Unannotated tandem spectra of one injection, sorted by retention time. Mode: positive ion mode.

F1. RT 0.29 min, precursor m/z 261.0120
80.9489/1000,82.9461/166,203.0189/31,203.0553/269

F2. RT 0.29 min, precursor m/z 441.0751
80.9491/1000,82.9462/305,203.0539/44,225.0368/79,261.0112/462,263.0109/124

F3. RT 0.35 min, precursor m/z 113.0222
87.7837/86,92.9931/100,113.0222/1000

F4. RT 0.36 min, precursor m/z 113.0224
113.0214/1000,113.0720/238

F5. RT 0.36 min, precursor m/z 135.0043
89.0236/311,89.0405/187,91.0553/261,116.9490/170,130.0846/141,135.0053/1000

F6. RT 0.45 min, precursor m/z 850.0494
137.0500/65,203.0527/76,245.9384/152,246.9174/55,319.9342/55,383.1027/60,807.9296/117,808.0009/1000,808.9962/216,850.0474/207

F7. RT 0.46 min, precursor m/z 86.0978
84.9600/156,85.0284/77,85.1372/52,86.0981/1000

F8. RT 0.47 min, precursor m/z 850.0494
191.0162/54,203.0527/73,227.9226/59,236.9605/75,248.9172/157,655.9741/57,675.9753/53,808.0034/1000,808.9967/205,850.0507/103

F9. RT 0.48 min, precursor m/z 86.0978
84.9623/194,86.0585/96,86.0973/1000

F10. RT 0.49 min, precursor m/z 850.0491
159.0262/56,203.0508/61,227.9318/95,471.9583/60,543.9544/74,563.9675/86,675.9723/85,807.9982/1000,809.0046/239,850.0435/287

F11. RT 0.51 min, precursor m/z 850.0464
159.0234/70,203.0517/55,236.9636/74,248.9164/43,299.9276/40,339.9389/49,460.9870/47,807.9998/1000,809.0018/160,850.0484/205

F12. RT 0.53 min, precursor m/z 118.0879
91.0550/67,101.0248/191,105.8861/32,118.0873/1000

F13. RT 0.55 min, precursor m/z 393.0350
156.9810/1000,174.9916/930,193.0040/400,214.9631/267,215.0194/229,230.9803/159,272.9706/194,275.0086/965,275.9999/190,293.0223/654

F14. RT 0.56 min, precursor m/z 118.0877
84.9599/26,91.0570/66,91.1276/30,92.0571/24,101.0250/406,118.0884/1000

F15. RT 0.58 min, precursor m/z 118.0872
80.9489/29,91.0552/101,99.0531/29,101.0256/268,107.9492/29,118.0880/1000

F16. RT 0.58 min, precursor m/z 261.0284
86.0961/127,98.9890/124,132.1027/1000,138.9739/139,156.9828/794,165.0558/145,174.9919/828,206.0681/118,218.9601/465,261.0268/166

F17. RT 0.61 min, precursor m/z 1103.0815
123.0461/55,136.0757/43,182.0828/245,183.0863/37,922.0131/1000,923.0099/218,924.0189/53

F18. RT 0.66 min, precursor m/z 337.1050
153.0021/107,219.0656/118,221.0659/109,272.8791/112,273.0115/112,277.0200/133,277.1799/150,291.0480/115,291.1255/118,337.1045/1000

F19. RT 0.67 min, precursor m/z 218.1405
85.0293/812,125.9886/299,129.9896/116,143.9993/130,153.0538/162,159.0669/339,160.0695/154,200.0993/136,200.9493/130,218.1392/1000

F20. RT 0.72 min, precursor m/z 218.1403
84.9615/157,85.0314/586,116.9327/187,136.9925/202,143.9996/351,149.0152/269,167.0269/172,177.0116/164,202.9996/179,218.1430/1000

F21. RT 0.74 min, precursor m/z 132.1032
84.9621/104,86.0983/1000,87.1000/63,102.9686/46,132.1045/467

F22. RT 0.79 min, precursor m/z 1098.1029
132.0802/51,133.0696/33,160.0768/1000,161.0825/159,177.1038/598,178.1077/146,609.5038/37,922.0021/39

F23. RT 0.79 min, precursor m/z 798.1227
160.0762/1000,161.0804/60,168.0093/49,177.1023/503,269.9437/46,575.8354/39,594.8992/43,622.0208/230,674.6878/45,681.2160/43

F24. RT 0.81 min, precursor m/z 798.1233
131.0732/56,132.0778/58,136.0713/58,160.0763/1000,161.0754/136,177.1037/456,289.9441/106,622.0258/108,623.0379/72,631.9316/63

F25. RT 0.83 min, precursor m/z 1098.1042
160.0767/1000,161.0803/165,177.1044/459,178.1095/116,921.9980/44

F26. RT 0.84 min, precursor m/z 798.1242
160.0764/1000,161.0855/98,174.0269/68,177.0101/78,177.1047/302,294.8854/76,539.9949/94,590.0282/56,622.0220/238,666.8316/69

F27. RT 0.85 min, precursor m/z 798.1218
137.0485/107,159.0688/89,160.0781/1000,161.0804/111,177.1029/764,178.1077/112,475.0299/63,499.8471/63,619.1927/52,622.0348/230

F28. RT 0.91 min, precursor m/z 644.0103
238.9569/86,340.9164/74,405.1397/59,409.0852/74,445.3781/63,515.2277/63,556.3635/68,571.9125/59,605.1658/78,644.0160/1000

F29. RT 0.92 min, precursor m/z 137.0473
94.0433/66,97.0472/52,103.9978/92,118.9251/114,118.9424/110,119.0376/106,128.9386/80,133.0254/72,137.0474/1000

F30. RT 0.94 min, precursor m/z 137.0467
79.0231/142,90.9495/164,110.0361/142,118.9191/55,118.9430/96,119.0326/97,119.0895/58,123.0066/115,125.0374/99,137.0480/1000

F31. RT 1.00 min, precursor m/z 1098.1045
160.0770/1000,161.0802/130,177.1046/624,178.1049/56

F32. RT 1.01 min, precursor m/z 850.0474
329.9988/52,339.9410/50,421.8748/52,563.9650/60,674.3777/52,807.8837/85,807.9947/1000,809.0038/253,809.9841/78,850.0396/137

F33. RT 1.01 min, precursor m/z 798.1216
160.0769/1000,161.0819/202,177.1029/527,178.1094/74,306.0830/31,622.0306/47

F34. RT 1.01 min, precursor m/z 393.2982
121.0301/115,240.9311/93,243.9683/115,261.0038/96,268.8954/130,298.9487/121,320.9861/115,328.1671/113,358.8696/141,393.2935/1000

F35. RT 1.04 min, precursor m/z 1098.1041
160.0770/1000,161.0779/103,177.1042/577,178.1072/78

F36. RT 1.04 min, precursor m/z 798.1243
132.0789/32,159.0739/35,160.0771/1000,161.0801/109,162.0830/32,177.1031/495,178.1071/107,291.0746/36,622.0145/50,623.0328/57

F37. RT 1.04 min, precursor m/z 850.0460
228.9118/57,235.9141/56,299.9272/63,319.9287/84,543.9570/80,628.9106/58,676.9742/67,807.9966/1000,808.9971/250,850.0457/230

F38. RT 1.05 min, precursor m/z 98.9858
76.6365/48,83.0874/69,98.9859/1000

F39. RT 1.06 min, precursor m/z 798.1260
160.0774/1000,161.0777/61,177.1022/502,178.1075/67,622.0278/116

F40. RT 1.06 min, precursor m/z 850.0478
137.0428/87,155.9837/80,175.9993/69,245.9411/76,563.9575/54,655.9703/76,675.9781/133,807.9959/1000,809.0010/181,850.0538/184

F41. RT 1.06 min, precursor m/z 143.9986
83.0247/62,83.9318/42,84.9610/1000,98.9817/70,102.9728/118,103.9742/46,108.9464/55,125.9675/43,131.0359/52,143.9954/139

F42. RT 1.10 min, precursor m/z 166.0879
84.9611/143,118.9456/52,120.0818/1000,121.0862/94,125.9858/38,130.9673/49,131.0507/46,148.9776/50,149.0620/60,166.0866/321

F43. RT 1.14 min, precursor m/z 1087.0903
120.0835/56,166.0873/169,246.9306/43,433.9216/45,511.3956/45,677.9655/73,724.3613/41,789.9969/78,922.0110/1000,923.0074/110

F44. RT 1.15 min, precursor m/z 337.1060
130.9506/152,156.0772/131,160.0740/220,215.1065/138,218.0137/202,252.1334/142,290.0794/142,322.1294/192,335.2854/142,337.1043/1000

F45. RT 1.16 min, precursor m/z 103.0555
77.0392/50,79.0185/107,84.9616/214,103.0558/1000

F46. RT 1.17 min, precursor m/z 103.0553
84.9425/61,84.9621/337,85.0169/57,85.0283/64,85.0645/58,88.0247/97,93.0224/57,97.0270/44,103.0564/1000

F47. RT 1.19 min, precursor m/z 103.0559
84.9608/913,85.9661/51,88.0251/48,95.0488/46,103.0555/1000

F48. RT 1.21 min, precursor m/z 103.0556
77.0288/97,84.9609/705,85.9649/65,88.0261/89,103.0565/1000

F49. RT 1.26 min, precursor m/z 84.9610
84.0444/70,84.9613/1000

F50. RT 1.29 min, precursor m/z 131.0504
84.9606/1000,90.0543/32,93.0239/39,103.0577/121,113.0644/55,131.0500/68

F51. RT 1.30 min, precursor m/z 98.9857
80.9947/77,98.9862/1000

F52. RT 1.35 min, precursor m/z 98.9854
80.9756/65,98.9841/1000

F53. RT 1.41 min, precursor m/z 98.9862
87.0065/220,98.9861/1000

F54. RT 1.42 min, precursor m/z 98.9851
80.0153/36,98.9856/1000

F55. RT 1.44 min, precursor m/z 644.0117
115.0423/76,271.3353/68,306.8049/68,436.8978/101,450.0560/80,458.9447/68,493.3106/91,533.0482/89,553.4838/72,644.0070/1000

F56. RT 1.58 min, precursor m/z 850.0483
227.9303/89,246.9217/49,319.9346/115,349.9839/86,431.9389/49,675.9681/55,733.2807/49,808.0069/1000,809.0041/249,850.0504/198

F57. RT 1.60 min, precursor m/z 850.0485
115.0403/37,151.9952/39,245.9386/39,300.9314/46,319.9359/46,563.9814/40,807.8057/49,807.9970/1000,809.0050/188,850.0552/163

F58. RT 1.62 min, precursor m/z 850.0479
227.9048/36,256.9762/47,317.9355/36,348.9697/39,655.9709/60,675.9722/51,696.0124/37,807.9989/1000,808.9911/169,850.0481/107

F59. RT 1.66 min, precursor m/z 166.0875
84.9607/465,100.9333/172,105.9634/107,118.9434/198,120.0828/1000,125.9880/82,128.0397/80,130.9684/238,137.9639/94,166.0887/257

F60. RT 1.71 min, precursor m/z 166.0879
84.9604/473,102.9486/186,102.9705/114,117.0583/77,118.9390/110,120.0816/1000,121.0793/82,136.9539/231,142.9950/96,166.0855/376

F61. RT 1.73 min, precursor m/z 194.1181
84.9614/629,130.9674/263,146.9997/347,153.9534/228,164.9825/357,166.9872/413,171.9584/147,174.9935/303,177.0083/135,194.1170/1000

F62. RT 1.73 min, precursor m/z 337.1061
136.0723/91,160.0694/101,180.9089/125,199.9924/104,236.8797/115,259.9888/135,274.9717/108,283.9266/128,307.1456/101,337.1051/1000

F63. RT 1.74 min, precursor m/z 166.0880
84.9608/396,102.9722/138,106.0278/65,118.9387/106,120.0828/1000,121.0864/112,143.9962/108,148.9742/79,162.0087/98,166.0858/339

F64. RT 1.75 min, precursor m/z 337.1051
144.9479/100,149.0122/117,197.9074/100,199.0275/105,241.0021/108,248.9025/95,260.8703/93,290.8709/105,318.9207/95,337.1053/1000

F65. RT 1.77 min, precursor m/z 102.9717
84.0832/124,84.9613/1000,102.9694/32

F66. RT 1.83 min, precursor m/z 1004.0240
460.7326/105,479.9233/63,621.9049/71,641.6678/63,714.1382/77,746.7108/63,871.6299/87,943.9915/1000,944.0698/94,944.9987/216

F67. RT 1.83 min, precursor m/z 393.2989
154.9438/114,260.8330/93,298.9617/93,300.9439/99,301.2258/99,310.9313/108,317.8854/122,320.8542/93,391.3474/117,393.3026/1000

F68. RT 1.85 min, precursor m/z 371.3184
101.0601/208,111.0442/182,129.0553/1000,147.0697/307,151.1516/128,214.9384/135,248.0388/186,259.1981/179,311.9073/135,328.9437/146

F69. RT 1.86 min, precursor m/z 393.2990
149.0244/154,222.9286/127,283.0522/142,295.1283/109,306.1482/127,306.8642/109,331.0872/109,340.8424/112,385.9007/139,393.2943/1000

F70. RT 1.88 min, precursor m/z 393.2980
117.0536/126,149.0247/95,192.9360/101,232.9891/110,303.1079/104,311.9513/117,332.9866/114,347.1772/101,389.3664/117,393.2965/1000

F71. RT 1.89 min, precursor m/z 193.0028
84.9622/1000,100.9920/250,102.9699/266,135.0431/363,148.9850/395,151.9484/363,164.9884/539,174.9918/582,183.0225/516,193.0041/680

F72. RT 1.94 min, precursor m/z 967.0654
199.0592/141,565.9529/446,602.9520/145,622.0231/177,653.7770/167,677.9704/417,699.5970/141,713.8008/152,748.7292/145,922.0200/1000

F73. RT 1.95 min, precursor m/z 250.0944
114.9517/117,136.0626/1000,137.0640/120,155.9791/114,177.0126/169,209.0808/107,214.8707/110,223.8980/110,233.0794/126,250.0930/580

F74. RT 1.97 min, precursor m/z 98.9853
80.9754/140,98.9829/1000

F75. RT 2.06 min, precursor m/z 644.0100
115.0378/135,138.1048/54,326.2094/56,443.3715/60,484.8303/84,498.7692/56,511.0676/56,518.8728/65,524.8623/56,644.0110/1000

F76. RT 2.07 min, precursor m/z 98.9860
77.9998/103,79.9822/105,80.9926/268,82.0365/91,84.0182/134,97.0217/122,98.9842/1000

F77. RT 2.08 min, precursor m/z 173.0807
84.9615/1000,109.9600/112,125.9898/98,131.9302/214,133.1008/85,137.0226/83,144.0011/147,155.9770/83,162.0065/88,173.0797/320

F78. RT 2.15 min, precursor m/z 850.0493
226.9954/46,501.0295/49,549.9874/55,563.9813/86,648.3275/49,675.9885/60,792.8748/57,807.9986/1000,808.9890/165,850.0426/204

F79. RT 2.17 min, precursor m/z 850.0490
227.9301/86,245.9396/53,364.3065/54,526.9084/49,563.9656/57,675.9835/133,808.0029/1000,808.9961/174,810.0128/80,850.0411/123

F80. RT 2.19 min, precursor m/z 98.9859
84.0159/149,88.0282/117,98.9851/1000

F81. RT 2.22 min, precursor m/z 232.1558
85.0298/631,86.0340/70,128.9908/76,138.8952/63,157.9906/61,162.9736/68,173.0858/120,186.9742/61,187.0666/66,232.1530/1000

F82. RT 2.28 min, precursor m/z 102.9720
84.9626/1000,102.9701/75

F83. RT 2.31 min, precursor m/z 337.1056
164.9879/133,186.9259/180,235.0041/211,265.9244/133,278.0036/148,292.9349/129,297.9240/141,304.9540/152,331.2182/191,337.1093/1000

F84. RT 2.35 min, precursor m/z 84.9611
84.9624/1000

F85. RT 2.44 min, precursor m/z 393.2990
131.0024/167,227.0370/129,231.0017/136,291.0051/146,292.0965/156,294.9258/136,299.3053/136,331.0906/133,337.1129/167,393.2998/1000

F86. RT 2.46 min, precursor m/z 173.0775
84.9610/1000,102.9750/127,109.1032/250,109.9602/81,125.9865/111,128.9835/83,131.9321/127,139.0746/77,162.0091/109,173.0776/192

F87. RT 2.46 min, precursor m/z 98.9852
93.0210/151,97.0089/73,98.9851/1000

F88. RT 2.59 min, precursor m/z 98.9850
98.9837/1000,99.0444/233

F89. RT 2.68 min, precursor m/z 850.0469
106.9728/54,228.9102/53,236.9598/117,246.9184/54,675.9830/59,695.9905/57,698.7302/56,807.9984/1000,809.0052/136,850.0489/123

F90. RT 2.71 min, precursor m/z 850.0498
134.9849/65,225.9252/57,245.9393/185,359.9425/144,471.9630/67,627.9942/59,807.9985/1000,808.9987/170,809.9968/58,850.0449/181

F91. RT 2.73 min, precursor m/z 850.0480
115.0400/55,227.9265/62,246.9254/79,299.9265/87,318.0194/62,364.7961/58,675.9915/62,808.0032/1000,809.0054/204,850.0530/194

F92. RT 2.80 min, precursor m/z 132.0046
84.9605/1000,85.0640/147,86.0955/177,90.9026/160,98.9803/134,104.0101/151,105.9967/193,111.0212/168,127.0136/143,132.0039/198

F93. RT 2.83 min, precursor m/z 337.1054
152.9895/127,165.0108/127,187.9189/134,198.9653/138,202.8938/112,237.9663/156,248.9053/130,263.0074/127,269.0331/112,337.1044/1000

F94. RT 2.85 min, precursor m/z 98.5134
77.9998/254,80.9764/208,96.0119/1000

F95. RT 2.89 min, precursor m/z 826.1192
146.0596/80,188.0707/336,205.0988/170,243.9353/35,359.0291/42,393.9799/31,540.0148/35,622.0290/1000,623.0307/128

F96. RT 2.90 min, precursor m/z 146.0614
76.0325/29,91.0568/31,117.0589/105,118.0661/746,118.9426/30,121.9683/81,123.9647/48,124.0180/32,133.9589/26,146.0611/1000

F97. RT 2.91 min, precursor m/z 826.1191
146.0597/50,188.0717/295,189.0768/55,205.0983/260,206.0979/85,287.9474/43,477.9819/36,622.0292/1000,623.0233/143,624.0447/45

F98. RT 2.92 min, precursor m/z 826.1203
146.0607/109,188.0706/324,205.0984/360,309.9545/31,331.9546/52,540.0121/43,558.0175/36,622.0319/1000,623.0292/153,624.0349/33

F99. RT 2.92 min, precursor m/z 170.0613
84.9592/149,115.0576/119,123.0807/114,125.9885/67,134.9976/65,141.0944/95,142.0661/144,153.9543/70,161.0805/70,170.0607/1000

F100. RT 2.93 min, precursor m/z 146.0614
91.0564/48,117.0590/39,118.0671/618,119.0704/76,121.9670/73,123.9644/38,124.0151/29,128.9537/23,146.0614/1000

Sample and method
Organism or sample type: Mus musculus
MS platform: maXis 4G
Dose: 10x dilution
Material: peripheral blood plasma
Extract: methanol
Setting: germ-free
Data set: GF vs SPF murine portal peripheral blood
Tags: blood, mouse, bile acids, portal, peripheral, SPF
